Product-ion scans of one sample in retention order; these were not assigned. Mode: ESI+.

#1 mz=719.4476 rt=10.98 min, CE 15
638.1411 / 1000,
719.4554 / 739,
659.1436 / 549,
717.8513 / 546,
709.4411 / 430,
656.3973 / 412,
679.7602 / 412,
641.9061 / 408,
636.2318 / 401,
656.2119 / 401,
690.0783 / 401,
706.7883 / 394,
711.4427 / 380,
89.0590 / 370,
501.3067 / 370,
676.2094 / 370,
579.3532 / 349,
711.4611 / 338,
591.0544 / 331,
698.2094 / 327,
355.7265 / 317,
673.8188 / 313

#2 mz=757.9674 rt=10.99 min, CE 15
184.0731 / 1000,
86.0976 / 100,
757.9708 / 98,
746.4434 / 71,
750.6426 / 68,
125.0008 / 68,
727.2746 / 66,
732.6512 / 62,
732.4480 / 58,
745.9725 / 57,
748.4700 / 57,
702.4440 / 54,
746.6122 / 54,
733.2593 / 51,
698.5590 / 49,
703.5860 / 49,
747.0541 / 49,
745.9456 / 49,
712.8624 / 48,
734.4296 / 46,
185.0777 / 44,
747.4615 / 44

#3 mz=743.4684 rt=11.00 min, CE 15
743.4614 / 1000,
741.8594 / 450,
685.4248 / 358,
721.2808 / 327,
716.1272 / 288,
733.9549 / 284,
738.7740 / 281,
718.4335 / 265,
619.7853 / 262,
499.8093 / 253,
729.3291 / 246,
734.1094 / 246,
735.2626 / 246,
733.7784 / 243,
717.1916 / 241,
732.4409 / 238,
634.0555 / 219,
644.7493 / 212,
618.3895 / 207,
713.7662 / 207,
483.0572 / 205,
508.6521 / 203

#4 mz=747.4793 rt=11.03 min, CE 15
747.4808 / 1000,
738.4701 / 639,
735.0638 / 536,
535.8267 / 526,
505.9728 / 482,
717.2815 / 449,
581.8579 / 446,
745.9644 / 443,
738.7874 / 382,
724.5974 / 363,
735.4570 / 363,
314.1841 / 356,
735.2947 / 356,
713.4395 / 347,
735.1183 / 312,
613.3871 / 308,
727.7895 / 308,
704.5966 / 299,
509.8246 / 289,
635.6424 / 289,
692.0355 / 286,
711.8443 / 286

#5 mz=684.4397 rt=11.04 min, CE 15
89.0599 / 1000,
665.9699 / 965,
669.9373 / 952,
682.6970 / 924,
523.6629 / 841,
215.1452 / 834,
674.9029 / 776,
591.7776 / 771,
673.2244 / 757,
593.4131 / 716,
646.7466 / 716,
674.0345 / 695,
677.8585 / 674,
665.2655 / 653,
678.2797 / 653,
598.8863 / 646,
641.5429 / 639,
582.6918 / 632,
493.3260 / 618,
673.4246 / 611,
624.0537 / 604,
655.2557 / 590

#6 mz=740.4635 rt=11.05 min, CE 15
711.7747 / 1000,
717.4396 / 1000,
651.4009 / 918,
445.2884 / 896,
536.3446 / 780,
713.1653 / 711,
631.6402 / 670,
665.4044 / 670,
731.6215 / 659,
720.0582 / 653,
738.8571 / 636,
484.4961 / 630,
717.8652 / 619,
726.0538 / 607,
298.2070 / 601,
541.8416 / 581,
375.2337 / 578,
686.9361 / 560,
726.2577 / 560,
702.6370 / 543,
721.8745 / 526,
738.0206 / 514

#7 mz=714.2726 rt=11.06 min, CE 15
655.6702 / 1000,
701.7701 / 881,
704.7906 / 824,
702.8469 / 651,
704.5942 / 642,
481.6892 / 632,
656.0195 / 497,
703.0382 / 487,
703.5829 / 482,
704.4396 / 482,
704.2819 / 466,
490.3200 / 451,
660.5626 / 446,
682.9139 / 440,
625.2383 / 430,
628.4066 / 420,
368.9746 / 409,
654.5573 / 409,
682.6353 / 404,
565.7432 / 399,
710.0517 / 399,
430.7673 / 383

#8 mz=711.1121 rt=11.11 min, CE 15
701.6232 / 1000,
687.4305 / 733,
701.4003 / 683,
693.6951 / 597,
678.1370 / 593,
699.6147 / 564,
612.0477 / 465,
658.1367 / 444,
518.3203 / 432,
706.1187 / 432,
655.5626 / 416,
699.4507 / 409,
669.4109 / 395,
690.1687 / 379,
680.2502 / 375,
684.7632 / 362,
706.8633 / 362,
632.9578 / 346,
667.0242 / 342,
697.8254 / 342,
651.0143 / 333,
668.3943 / 333

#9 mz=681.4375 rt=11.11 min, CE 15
659.1207 / 1000,
629.0743 / 980,
679.7485 / 901,
656.7479 / 868,
670.6164 / 728,
670.5870 / 689,
650.9129 / 662,
605.9249 / 656,
677.0244 / 656,
367.9871 / 649,
646.4431 / 649,
670.4167 / 649,
587.3636 / 583,
676.5273 / 583,
510.3076 / 576,
662.1989 / 576,
490.2950 / 543,
644.6270 / 530,
545.0842 / 523,
466.2935 / 517,
562.3527 / 517,
590.0574 / 497

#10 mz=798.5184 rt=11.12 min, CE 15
744.4811 / 1000,
770.9108 / 821,
796.5101 / 659,
769.7255 / 523,
695.4246 / 515,
777.8234 / 498,
660.7325 / 481,
765.0576 / 477,
762.0621 / 464,
732.1765 / 408,
762.8055 / 398,
763.4546 / 391,
773.8060 / 387,
790.9969 / 370,
772.8115 / 362,
771.7234 / 358,
789.8333 / 358,
565.7706 / 353,
765.7243 / 353,
159.1405 / 340,
572.9444 / 340,
785.1485 / 332

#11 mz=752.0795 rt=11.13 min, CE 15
740.4592 / 1000,
613.3738 / 963,
750.4747 / 921,
746.0917 / 758,
742.4604 / 726,
704.2679 / 706,
708.1391 / 695,
750.2946 / 658,
726.2991 / 621,
541.4839 / 537,
744.6202 / 526,
711.5892 / 516,
740.8119 / 500,
743.1553 / 468,
667.4229 / 463,
730.9645 / 447,
731.1537 / 447,
658.4138 / 442,
741.5439 / 442,
723.2621 / 437,
749.8039 / 437,
526.3195 / 411

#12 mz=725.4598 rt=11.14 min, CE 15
725.4600 / 1000,
715.8512 / 851,
694.4250 / 526,
716.6341 / 400,
547.3458 / 391,
628.8895 / 391,
712.0475 / 354,
698.2472 / 351,
712.6088 / 351,
716.4529 / 338,
714.6488 / 331,
713.6897 / 328,
641.2283 / 324,
676.0796 / 324,
718.0284 / 285,
631.3994 / 281,
679.9205 / 278,
666.4285 / 275,
694.6558 / 271,
217.1361 / 268,
672.0297 / 265,
548.6497 / 261

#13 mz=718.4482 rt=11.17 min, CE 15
703.9957 / 1000,
718.4377 / 919,
706.2510 / 897,
709.1188 / 807,
694.0470 / 769,
670.5870 / 695,
552.1247 / 594,
541.5882 / 533,
675.6465 / 520,
671.0219 / 485,
710.0190 / 476,
368.8798 / 450,
609.6212 / 450,
703.0526 / 450,
703.4152 / 437,
707.4329 / 437,
718.4565 / 427,
659.1983 / 424,
704.6074 / 424,
552.6692 / 419,
559.8337 / 411,
667.8967 / 406

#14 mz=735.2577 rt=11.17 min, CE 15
726.1097 / 1000,
704.6099 / 652,
735.2603 / 646,
707.6653 / 612,
684.6031 / 608,
733.6402 / 524,
723.6555 / 502,
685.8896 / 473,
719.0712 / 473,
719.1050 / 473,
650.4046 / 447,
473.2769 / 443,
703.1029 / 421,
693.5466 / 399,
658.4182 / 370,
724.4136 / 366,
648.9182 / 363,
725.7986 / 363,
729.1516 / 359,
733.6078 / 348,
431.2660 / 335,
548.5421 / 322

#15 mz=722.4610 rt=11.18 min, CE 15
698.8757 / 1000,
712.4351 / 985,
581.1091 / 978,
720.7401 / 948,
722.4511 / 874,
691.2787 / 837,
711.5894 / 829,
720.8483 / 807,
563.3306 / 778,
651.7004 / 763,
621.9108 / 755,
710.6387 / 748,
673.6594 / 733,
489.3021 / 711,
696.4010 / 696,
468.5400 / 674,
627.2018 / 674,
510.6635 / 651,
627.0072 / 637,
710.2545 / 622,
688.0189 / 585,
712.8735 / 585

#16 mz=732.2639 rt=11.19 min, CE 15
732.2613 / 1000,
698.8672 / 377,
720.6486 / 223,
456.7762 / 191,
709.5746 / 175,
431.7674 / 171,
714.9789 / 170,
711.4444 / 167,
721.6255 / 158,
89.0629 / 149,
697.6919 / 147,
714.6465 / 147,
665.5633 / 146,
709.2415 / 144,
429.0853 / 142,
643.9095 / 135,
704.6060 / 132,
474.1270 / 123,
650.0853 / 122,
709.2879 / 120,
679.8126 / 119,
722.7946 / 116

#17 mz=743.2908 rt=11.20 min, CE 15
743.2946 / 1000,
728.3292 / 939,
733.4543 / 864,
592.3716 / 783,
733.2886 / 782,
461.2992 / 766,
692.5842 / 761,
741.6929 / 755,
711.4611 / 749,
711.7758 / 703,
562.6084 / 645,
682.7092 / 622,
729.6873 / 622,
732.4576 / 616,
705.9720 / 611,
741.6274 / 599,
537.2253 / 593,
396.9166 / 588,
601.5839 / 582,
692.6964 / 576,
715.4520 / 565,
697.1119 / 559

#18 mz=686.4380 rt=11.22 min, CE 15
686.4342 / 1000,
683.0521 / 943,
677.4199 / 727,
675.2564 / 665,
669.5361 / 655,
677.8508 / 641,
663.2056 / 569,
674.9202 / 545,
656.4147 / 464,
684.8398 / 445,
648.0756 / 435,
563.3513 / 407,
661.1092 / 407,
639.0923 / 402,
676.6302 / 397,
678.0756 / 388,
623.7278 / 378,
684.1833 / 369,
665.3947 / 346,
626.9927 / 344,
676.0839 / 344,
230.1301 / 340

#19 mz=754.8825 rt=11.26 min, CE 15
184.0737 / 1000,
740.8719 / 336,
485.9217 / 320,
519.3168 / 320,
726.1212 / 297,
741.2405 / 287,
558.5359 / 255,
742.4645 / 255,
369.1360 / 247,
743.2946 / 242,
184.0784 / 233,
739.9440 / 225,
89.0612 / 215,
595.3727 / 209,
740.7975 / 207,
715.7175 / 204,
569.8636 / 198,
570.3486 / 196,
719.2003 / 190,
743.4778 / 188,
145.1227 / 185,
345.2686 / 183

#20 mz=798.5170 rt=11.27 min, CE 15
787.3271 / 1000,
335.8549 / 931,
785.2936 / 906,
785.6978 / 824,
501.0290 / 805,
781.5004 / 755,
696.4774 / 698,
688.7813 / 673,
722.4377 / 673,
742.8122 / 667,
785.0938 / 654,
359.2052 / 629,
791.7208 / 623,
582.6926 / 598,
657.3544 / 598,
665.7301 / 547,
785.4878 / 541,
788.4940 / 522,
737.3018 / 497,
795.2857 / 484,
674.0292 / 478,
770.3077 / 478

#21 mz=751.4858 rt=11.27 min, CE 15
239.1453 / 1000,
740.4767 / 929,
676.8228 / 908,
746.9187 / 908,
692.7563 / 887,
749.8566 / 887,
615.1171 / 787,
616.0948 / 773,
681.3940 / 766,
751.4899 / 766,
89.0599 / 759,
701.7359 / 695,
741.6274 / 688,
740.1545 / 667,
340.8859 / 638,
614.1191 / 632,
726.9569 / 624,
711.4223 / 610,
739.8848 / 575,
526.3242 / 567,
687.4500 / 560,
607.3624 / 558

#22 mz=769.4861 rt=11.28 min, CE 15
760.4761 / 1000,
674.9026 / 953,
702.2323 / 769,
583.3559 / 755,
732.2780 / 721,
673.4238 / 707,
757.9768 / 701,
759.9364 / 701,
767.9795 / 667,
703.7288 / 653,
769.4908 / 651,
735.4673 / 633,
581.3520 / 626,
757.8004 / 626,
464.8691 / 619,
650.5413 / 606,
731.8536 / 606,
742.7930 / 585,
689.7493 / 558,
720.7827 / 558,
760.3014 / 558,
409.2542 / 538

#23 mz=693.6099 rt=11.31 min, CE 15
684.0037 / 1000,
655.9174 / 719,
380.2272 / 699,
682.4324 / 628,
644.5833 / 607,
416.2661 / 597,
622.7651 / 587,
687.1745 / 571,
692.1066 / 567,
454.8669 / 561,
662.0295 / 561,
685.2943 / 551,
445.7717 / 510,
607.1625 / 469,
512.5665 / 459,
466.8032 / 454,
522.6568 / 429,
665.2370 / 429,
682.7491 / 408,
504.3279 / 403,
685.7587 / 403,
458.9314 / 393

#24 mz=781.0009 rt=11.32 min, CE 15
758.8799 / 1000,
773.3435 / 864,
749.5953 / 845,
767.8772 / 845,
748.1113 / 832,
517.8343 / 793,
753.1230 / 793,
597.4836 / 761,
773.1425 / 749,
768.0764 / 690,
750.2663 / 684,
343.8730 / 671,
758.9566 / 658,
660.4338 / 626,
479.4700 / 619,
680.9892 / 613,
749.9417 / 613,
769.9316 / 600,
747.8622 / 593,
522.1384 / 580,
757.8530 / 561,
664.1013 / 555

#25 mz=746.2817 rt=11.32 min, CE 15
556.0131 / 1000,
736.1255 / 661,
541.9262 / 566,
534.3265 / 420,
733.2415 / 413,
720.8442 / 406,
653.0076 / 399,
659.3862 / 381,
648.7955 / 378,
735.0666 / 374,
744.6395 / 362,
585.1510 / 353,
734.2927 / 332,
618.7696 / 322,
685.5158 / 301,
715.4406 / 297,
720.4495 / 297,
731.1214 / 297,
441.2724 / 290,
718.4504 / 266,
733.9548 / 266,
733.3004 / 262

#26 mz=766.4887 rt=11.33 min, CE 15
766.4995 / 1000,
741.4606 / 452,
756.0667 / 360,
741.0680 / 351,
753.0674 / 333,
739.1061 / 327,
752.8772 / 324,
689.6340 / 321,
759.0304 / 321,
624.7912 / 305,
766.4807 / 278,
738.7941 / 272,
749.8839 / 263,
758.6598 / 263,
752.8593 / 247,
564.0110 / 241,
735.6715 / 238,
755.6136 / 238,
663.7143 / 232,
756.4706 / 229,
687.1727 / 229,
752.2355 / 226

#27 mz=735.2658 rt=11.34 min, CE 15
735.2714 / 1000,
711.2899 / 405,
726.0625 / 309,
727.0744 / 296,
697.8531 / 288,
711.9296 / 271,
664.9171 / 256,
704.7787 / 247,
592.8638 / 241,
733.6271 / 237,
89.0600 / 230,
642.6722 / 230,
706.9506 / 229,
709.7883 / 228,
711.7823 / 228,
719.7809 / 226,
729.0612 / 213,
725.4654 / 209,
726.8585 / 207,
691.8285 / 190,
552.5840 / 183,
707.2781 / 183

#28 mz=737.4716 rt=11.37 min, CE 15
502.1101 / 1000,
711.8401 / 993,
729.1221 / 930,
670.6279 / 909,
720.9423 / 909,
725.8682 / 888,
733.8315 / 881,
479.3061 / 776,
714.4323 / 770,
712.0559 / 770,
720.3965 / 770,
548.3448 / 763,
706.4333 / 755,
737.4786 / 745,
668.0446 / 734,
671.0696 / 734,
725.9630 / 734,
726.2407 / 692,
730.5103 / 692,
112.8478 / 658,
630.1529 / 650,
548.9400 / 644

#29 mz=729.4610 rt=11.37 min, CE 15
701.4484 / 1000,
699.7671 / 985,
703.0522 / 896,
726.1433 / 886,
704.1230 / 857,
721.9374 / 832,
705.8577 / 693,
525.1246 / 619,
715.4542 / 609,
711.2803 / 579,
729.4506 / 572,
718.7961 / 565,
562.8553 / 564,
557.1424 / 549,
718.0436 / 505,
663.3862 / 500,
719.2775 / 500,
718.9032 / 485,
718.9431 / 480,
503.9782 / 451,
652.9180 / 436,
547.1545 / 431

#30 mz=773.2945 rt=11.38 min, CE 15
773.2957 / 1000,
762.9753 / 541,
763.6205 / 466,
761.2838 / 460,
735.4744 / 406,
762.4966 / 397,
686.4451 / 376,
741.0834 / 313,
755.6106 / 313,
770.4958 / 292,
479.9608 / 289,
727.8481 / 286,
726.4516 / 255,
672.4066 / 253,
718.4614 / 253,
770.9506 / 253,
389.8911 / 247,
764.3082 / 241,
717.2333 / 223,
763.7209 / 219,
445.3175 / 217,
732.1290 / 217

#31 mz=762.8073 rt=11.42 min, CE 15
558.5501 / 1000,
756.6417 / 1000,
714.6150 / 982,
726.4644 / 896,
761.3031 / 841,
712.0793 / 829,
750.3004 / 786,
756.8930 / 732,
476.9636 / 665,
732.4804 / 655,
730.4720 / 634,
755.8724 / 628,
761.1996 / 622,
669.6697 / 610,
743.7359 / 604,
733.8036 / 567,
705.9312 / 561,
686.7743 / 543,
716.4343 / 543,
726.6641 / 543,
747.2746 / 543,
598.3800 / 537

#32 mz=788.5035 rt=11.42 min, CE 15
788.4937 / 1000,
780.9689 / 513,
776.4849 / 418,
777.2444 / 411,
621.7905 / 385,
781.8270 / 372,
736.4688 / 329,
753.0948 / 323,
775.3142 / 319,
714.2518 / 309,
758.8707 / 309,
698.9393 / 303,
712.4569 / 293,
770.2927 / 293,
759.1896 / 276,
655.7480 / 273,
719.1657 / 270,
563.8846 / 263,
782.8941 / 243,
522.3287 / 237,
695.4510 / 237,
700.1503 / 237

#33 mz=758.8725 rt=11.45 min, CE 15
184.0726 / 1000,
758.8690 / 343,
744.9841 / 267,
700.0349 / 244,
735.9702 / 193,
691.4308 / 186,
750.4744 / 185,
584.8604 / 178,
542.4761 / 158,
724.4520 / 158,
728.7382 / 156,
745.2856 / 156,
757.2194 / 148,
734.8558 / 142,
632.1277 / 137,
746.4563 / 136,
753.0768 / 133,
327.1962 / 128,
739.0344 / 127,
704.4180 / 125,
718.7808 / 115,
741.4092 / 115

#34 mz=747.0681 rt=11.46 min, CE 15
747.0737 / 1000,
718.9432 / 488,
673.4244 / 357,
451.9786 / 321,
726.1295 / 305,
682.6235 / 269,
738.7976 / 255,
738.6083 / 237,
735.2546 / 210,
714.2443 / 196,
735.6245 / 196,
428.7503 / 194,
711.8424 / 192,
720.4464 / 187,
622.1086 / 185,
734.1174 / 185,
736.4634 / 174,
720.9973 / 172,
735.1245 / 167,
572.6788 / 165,
593.6108 / 165,
743.2685 / 165

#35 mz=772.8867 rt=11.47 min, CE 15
772.8785 / 1000,
735.6548 / 704,
758.7611 / 660,
718.0969 / 633,
743.1446 / 623,
641.6441 / 617,
581.8522 / 606,
761.8666 / 595,
698.4194 / 568,
713.1981 / 568,
756.0400 / 568,
568.8707 / 498,
735.0820 / 492,
729.8444 / 471,
640.8174 / 444,
730.4742 / 422,
721.1149 / 411,
702.9696 / 379,
468.2823 / 368,
530.3179 / 368,
741.0799 / 363,
746.1290 / 363

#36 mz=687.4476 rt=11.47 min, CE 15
685.8337 / 1000,
677.2661 / 853,
596.3644 / 492,
665.9215 / 477,
390.0368 / 457,
370.9838 / 410,
677.4469 / 406,
657.6541 / 391,
497.9754 / 367,
660.6090 / 352,
666.9205 / 348,
672.1869 / 348,
486.2870 / 340,
569.8510 / 332,
630.7220 / 320,
612.1288 / 312,
620.6453 / 305,
675.0889 / 305,
602.4224 / 301,
592.6936 / 297,
529.1157 / 289,
563.8219 / 281

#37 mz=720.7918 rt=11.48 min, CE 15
705.4537 / 1000,
652.3067 / 761,
682.0389 / 611,
566.7179 / 500,
655.1456 / 500,
674.4085 / 496,
642.0212 / 487,
516.4828 / 483,
660.2395 / 478,
652.9037 / 416,
714.0460 / 398,
563.3406 / 390,
572.3596 / 359,
617.9015 / 354,
711.2687 / 350,
542.0143 / 341,
446.2839 / 332,
643.3856 / 327,
705.8409 / 327,
683.1955 / 314,
673.8240 / 310,
676.5784 / 305

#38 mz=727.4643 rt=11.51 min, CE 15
720.0092 / 1000,
716.7720 / 747,
720.0311 / 746,
718.2739 / 711,
723.0182 / 670,
603.8701 / 660,
708.2505 / 619,
657.8191 / 594,
565.1962 / 559,
696.8350 / 533,
626.0648 / 487,
514.8318 / 482,
560.5366 / 467,
727.4626 / 462,
659.8911 / 447,
50.0557 / 441,
683.7772 / 441,
718.6320 / 432,
263.1593 / 411,
718.9511 / 411,
699.7805 / 406,
704.1251 / 406

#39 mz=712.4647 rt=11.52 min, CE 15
684.9464 / 1000,
702.4281 / 993,
448.6663 / 905,
658.2230 / 898,
679.6402 / 832,
589.9742 / 825,
690.8570 / 737,
619.9389 / 723,
697.4350 / 723,
709.2481 / 723,
700.0217 / 693,
701.6100 / 635,
691.0504 / 613,
657.9204 / 606,
707.9102 / 599,
601.3822 / 584,
680.4307 / 584,
425.5025 / 577,
427.2695 / 547,
587.0144 / 547,
690.0870 / 547,
394.3305 / 489

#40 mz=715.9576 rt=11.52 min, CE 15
711.8886 / 1000,
707.0897 / 466,
698.8499 / 352,
669.7018 / 342,
646.7460 / 339,
445.9392 / 335,
689.4297 / 300,
624.9639 / 287,
407.2444 / 274,
714.0403 / 267,
624.1924 / 264,
537.8890 / 261,
672.4843 / 257,
616.0586 / 254,
607.8586 / 251,
692.0853 / 251,
710.9372 / 251,
533.3233 / 248,
659.3923 / 244,
419.7483 / 238,
585.0428 / 235,
106.9519 / 234

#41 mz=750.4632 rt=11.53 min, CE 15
603.7052 / 1000,
740.9492 / 959,
715.1561 / 946,
585.5203 / 933,
398.9556 / 858,
604.5576 / 858,
738.9754 / 858,
607.6414 / 811,
739.4586 / 804,
475.6534 / 791,
726.6575 / 750,
442.7743 / 730,
735.6726 / 710,
499.4307 / 676,
605.7151 / 676,
735.4559 / 647,
738.2542 / 615,
681.2595 / 581,
691.2862 / 581,
507.8126 / 574,
709.4330 / 574,
750.4677 / 564

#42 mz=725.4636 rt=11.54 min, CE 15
679.4154 / 1000,
594.4993 / 774,
716.5540 / 567,
643.4481 / 507,
663.2665 / 441,
674.9123 / 433,
417.2459 / 400,
604.0167 / 400,
710.7502 / 389,
714.6064 / 385,
677.2206 / 378,
717.4373 / 378,
463.1414 / 344,
699.0927 / 341,
709.5629 / 341,
287.8477 / 330,
725.4669 / 326,
636.3925 / 322,
564.7143 / 315,
633.7346 / 304,
451.2830 / 292,
618.7205 / 292

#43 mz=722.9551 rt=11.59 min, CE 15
713.6314 / 1000,
685.4404 / 977,
706.0121 / 783,
505.2947 / 770,
702.2667 / 665,
714.1305 / 646,
702.4542 / 615,
603.8771 / 590,
707.2924 / 553,
639.8222 / 541,
671.9254 / 534,
645.7451 / 528,
688.2424 / 528,
562.7796 / 509,
348.9292 / 503,
676.8333 / 503,
688.0471 / 503,
715.1966 / 497,
697.2832 / 491,
715.8387 / 491,
722.9570 / 482,
450.3856 / 478

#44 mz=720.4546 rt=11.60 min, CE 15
720.4466 / 1000,
705.8718 / 584,
513.7111 / 492,
718.8782 / 492,
718.3558 / 488,
673.7667 / 468,
718.9513 / 456,
509.3176 / 439,
698.8500 / 419,
648.1436 / 411,
501.5058 / 407,
656.0818 / 395,
561.8209 / 387,
575.3824 / 351,
677.9978 / 335,
522.6625 / 331,
199.0980 / 323,
643.1742 / 323,
529.3318 / 319,
601.8784 / 319,
712.1086 / 319,
151.0981 / 314

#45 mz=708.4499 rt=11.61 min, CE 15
551.3238 / 1000,
495.2636 / 990,
439.1983 / 967,
708.4563 / 935,
708.4406 / 801,
663.4574 / 782,
691.4305 / 746,
701.4293 / 679,
680.4035 / 674,
679.7646 / 641,
681.8646 / 627,
540.4620 / 569,
622.7801 / 541,
607.3954 / 526,
571.7409 / 464,
572.1450 / 455,
593.3442 / 450,
682.4255 / 411,
432.2464 / 407,
608.3906 / 397,
693.1065 / 392,
706.9392 / 378

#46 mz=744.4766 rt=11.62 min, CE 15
713.4550 / 1000,
518.5283 / 951,
734.2272 / 865,
730.2379 / 750,
509.0545 / 685,
737.7811 / 663,
607.9785 / 652,
732.6542 / 620,
601.9880 / 544,
705.0398 / 538,
670.2322 / 522,
733.2454 / 522,
715.3106 / 451,
711.2104 / 446,
688.6352 / 424,
642.9993 / 419,
685.9944 / 413,
713.4991 / 413,
626.0539 / 402,
699.0177 / 386,
657.3994 / 381,
483.4379 / 375

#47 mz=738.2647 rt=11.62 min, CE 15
653.1531 / 1000,
597.7060 / 974,
712.1313 / 935,
727.9550 / 779,
675.0860 / 702,
569.1454 / 695,
726.3218 / 643,
732.0996 / 636,
704.4275 / 630,
677.6362 / 617,
688.7334 / 611,
736.2250 / 584,
726.4585 / 578,
731.1695 / 571,
719.2767 / 552,
717.9235 / 532,
709.4340 / 487,
736.7407 / 487,
540.9966 / 468,
630.8898 / 468,
489.9470 / 461,
698.6262 / 455

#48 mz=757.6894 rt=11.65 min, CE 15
184.0758 / 1000,
184.0705 / 766,
705.6553 / 561,
738.5780 / 486,
745.4932 / 378,
755.8840 / 369,
562.9635 / 361,
614.1303 / 353,
744.7584 / 347,
682.8891 / 342,
690.0211 / 336,
746.6656 / 328,
654.9003 / 322,
724.3382 / 322,
599.1274 / 308,
733.9489 / 303,
627.1344 / 300,
647.4078 / 292,
749.6736 / 292,
738.1353 / 286,
530.3179 / 283,
749.7471 / 272

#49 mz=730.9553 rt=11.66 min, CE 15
706.6193 / 1000,
730.9647 / 811,
678.0908 / 771,
643.9985 / 699,
554.6623 / 693,
729.4357 / 673,
696.6448 / 667,
725.7330 / 641,
714.2068 / 627,
722.6981 / 621,
689.4268 / 608,
361.9781 / 601,
649.0544 / 569,
559.0029 / 549,
561.6788 / 549,
693.6774 / 542,
693.4329 / 516,
702.6516 / 510,
499.2980 / 497,
522.3056 / 497,
670.4965 / 497,
234.0187 / 477

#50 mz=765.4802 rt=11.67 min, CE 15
755.4774 / 1000,
653.9633 / 783,
747.8603 / 745,
666.5853 / 708,
466.7905 / 695,
741.5688 / 677,
576.1618 / 615,
729.2479 / 602,
662.9116 / 571,
89.0612 / 540,
757.1952 / 515,
747.0864 / 503,
755.9678 / 497,
758.8085 / 466,
738.1682 / 453,
692.4286 / 422,
759.1640 / 416,
526.8458 / 410,
533.3339 / 410,
754.1191 / 410,
675.4277 / 404,
755.6795 / 404

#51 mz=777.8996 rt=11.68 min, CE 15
744.0557 / 1000,
767.3063 / 955,
618.1383 / 791,
743.8834 / 759,
769.9938 / 747,
772.3989 / 741,
666.9290 / 614,
704.2107 / 599,
744.2738 / 580,
621.7203 / 568,
774.6389 / 562,
459.7287 / 550,
768.6225 / 550,
761.4855 / 544,
775.1527 / 537,
116.0875 / 531,
586.3936 / 519,
752.4786 / 500,
752.8633 / 500,
757.9711 / 494,
668.4984 / 488,
734.2142 / 488

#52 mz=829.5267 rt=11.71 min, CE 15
829.5287 / 1000,
331.1013 / 238,
575.2993 / 107,
812.7086 / 91,
521.4152 / 73,
762.8105 / 60,
755.0279 / 59,
813.8207 / 58,
758.3744 / 55,
750.8004 / 53,
343.0114 / 52,
733.2444 / 52,
807.6505 / 51,
827.7897 / 46,
692.7543 / 45,
765.8354 / 45,
809.6122 / 45,
773.8151 / 44,
749.4532 / 43,
595.8737 / 41,
779.9863 / 41,
798.7311 / 41

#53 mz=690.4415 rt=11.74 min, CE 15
678.7667 / 1000,
683.1057 / 776,
623.3718 / 724,
658.7161 / 641,
688.8436 / 594,
681.9356 / 588,
440.2737 / 583,
560.1435 / 535,
635.4100 / 535,
452.0733 / 512,
595.3787 / 441,
542.1298 / 429,
659.1513 / 418,
586.7537 / 412,
676.2712 / 406,
489.5814 / 394,
677.5504 / 382,
629.1202 / 371,
430.2511 / 353,
519.1747 / 353,
656.7392 / 347,
476.3019 / 341

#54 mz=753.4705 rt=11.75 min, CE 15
753.4660 / 1000,
744.6066 / 969,
740.9492 / 645,
607.3724 / 506,
651.9860 / 502,
486.8022 / 458,
666.8303 / 443,
615.3787 / 439,
515.6193 / 387,
733.7940 / 360,
553.8258 / 320,
707.3086 / 320,
714.2529 / 316,
180.1152 / 308,
674.4512 / 308,
577.3746 / 301,
680.0226 / 285,
714.7718 / 269,
287.1696 / 261,
432.9229 / 261,
737.4052 / 249,
89.0628 / 242

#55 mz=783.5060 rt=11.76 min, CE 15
598.0151 / 1000,
664.8038 / 963,
614.8839 / 954,
699.1144 / 927,
679.0365 / 918,
695.4225 / 890,
467.8215 / 808,
628.4459 / 780,
431.2609 / 717,
580.3633 / 716,
742.0546 / 697,
184.0693 / 681,
355.8751 / 661,
658.3422 / 642,
742.7216 / 624,
407.2524 / 615,
133.0858 / 605,
598.9082 / 605,
700.7584 / 596,
754.9601 / 596,
762.7744 / 596,
769.0541 / 596

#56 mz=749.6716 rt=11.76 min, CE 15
595.6124 / 1000,
744.4687 / 925,
660.9189 / 842,
721.0630 / 669,
554.9310 / 632,
560.0971 / 624,
592.0473 / 609,
706.1207 / 556,
482.3095 / 504,
271.1487 / 502,
718.0654 / 489,
554.6010 / 466,
727.1313 / 466,
582.0263 / 459,
384.0463 / 451,
451.9395 / 444,
748.1234 / 444,
608.3785 / 406,
719.4165 / 399,
654.6004 / 384,
250.1440 / 376,
567.0172 / 376

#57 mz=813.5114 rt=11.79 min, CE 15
787.7275 / 1000,
68.0445 / 624,
813.5090 / 594,
784.9055 / 522,
781.6314 / 423,
791.9362 / 379,
784.7123 / 373,
731.1638 / 370,
748.1760 / 364,
802.7164 / 360,
790.8156 / 354,
750.5342 / 351,
804.7382 / 332,
770.8842 / 320,
795.7701 / 301,
575.1545 / 298,
174.1179 / 279,
772.6561 / 279,
776.2994 / 273,
755.4702 / 269,
777.2812 / 269,
498.9766 / 266

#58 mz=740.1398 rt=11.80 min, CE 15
648.4061 / 1000,
727.0465 / 927,
537.3081 / 818,
568.7496 / 718,
450.0841 / 709,
389.2519 / 700,
713.4485 / 700,
684.2275 / 691,
574.9663 / 673,
548.0886 / 646,
556.7595 / 646,
475.2901 / 636,
669.8150 / 636,
532.3378 / 618,
705.0283 / 609,
562.2540 / 591,
596.8494 / 591,
642.5948 / 573,
725.9450 / 573,
695.7798 / 548,
738.4607 / 545,
643.3931 / 527

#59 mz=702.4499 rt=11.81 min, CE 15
612.3823 / 1000,
653.0686 / 889,
458.2784 / 764,
694.8303 / 757,
692.0203 / 590,
683.8381 / 563,
670.0253 / 549,
656.0830 / 535,
631.4038 / 514,
695.2875 / 514,
565.2944 / 500,
676.6580 / 479,
431.2570 / 472,
645.6100 / 465,
659.6008 / 465,
89.0600 / 458,
585.3535 / 458,
476.0381 / 451,
680.5963 / 451,
583.1342 / 445,
469.2924 / 437,
630.2455 / 437

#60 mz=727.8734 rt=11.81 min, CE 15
625.7916 / 1000,
568.0179 / 741,
445.9393 / 681,
589.7075 / 621,
714.4507 / 608,
694.6707 / 596,
557.6150 / 584,
590.3550 / 542,
551.3421 / 536,
538.6778 / 524,
694.3978 / 524,
553.3418 / 500,
717.5817 / 494,
599.8754 / 482,
417.2542 / 458,
588.1149 / 440,
142.0445 / 434,
612.4321 / 380,
643.6476 / 380,
460.7929 / 361,
445.2754 / 355,
631.6499 / 355

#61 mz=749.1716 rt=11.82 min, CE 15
732.1657 / 1000,
727.3370 / 714,
726.6096 / 654,
729.3998 / 643,
550.8445 / 621,
704.0306 / 610,
505.3207 / 593,
662.2217 / 583,
740.4526 / 544,
432.7333 / 527,
741.2957 / 522,
635.7406 / 517,
691.4110 / 494,
477.2747 / 467,
738.6668 / 445,
732.9546 / 428,
665.7662 / 423,
738.7734 / 417,
589.0845 / 396,
680.0800 / 390,
738.1378 / 379,
679.9139 / 374

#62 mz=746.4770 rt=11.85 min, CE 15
738.2013 / 1000,
746.4813 / 947,
577.3629 / 672,
714.7880 / 496,
719.8864 / 460,
687.5510 / 452,
723.7970 / 444,
731.6716 / 444,
730.9840 / 432,
672.4246 / 408,
646.7065 / 400,
698.6288 / 392,
694.7988 / 372,
708.2412 / 360,
742.9077 / 348,
738.7211 / 344,
724.1056 / 340,
698.1916 / 332,
734.6506 / 328,
735.7772 / 324,
699.8502 / 320,
618.0198 / 308

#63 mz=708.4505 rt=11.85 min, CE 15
677.7910 / 1000,
511.3115 / 863,
685.1077 / 758,
603.4487 / 673,
689.5734 / 673,
557.0233 / 647,
665.5914 / 608,
535.8469 / 588,
685.2198 / 588,
702.9923 / 582,
483.6929 / 575,
670.6202 / 542,
708.4434 / 520,
533.9890 / 517,
673.2223 / 517,
524.8453 / 497,
655.3915 / 497,
505.0584 / 484,
676.3416 / 477,
690.7570 / 458,
560.3652 / 445,
642.2659 / 438

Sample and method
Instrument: Waters SYNAPT G2-S
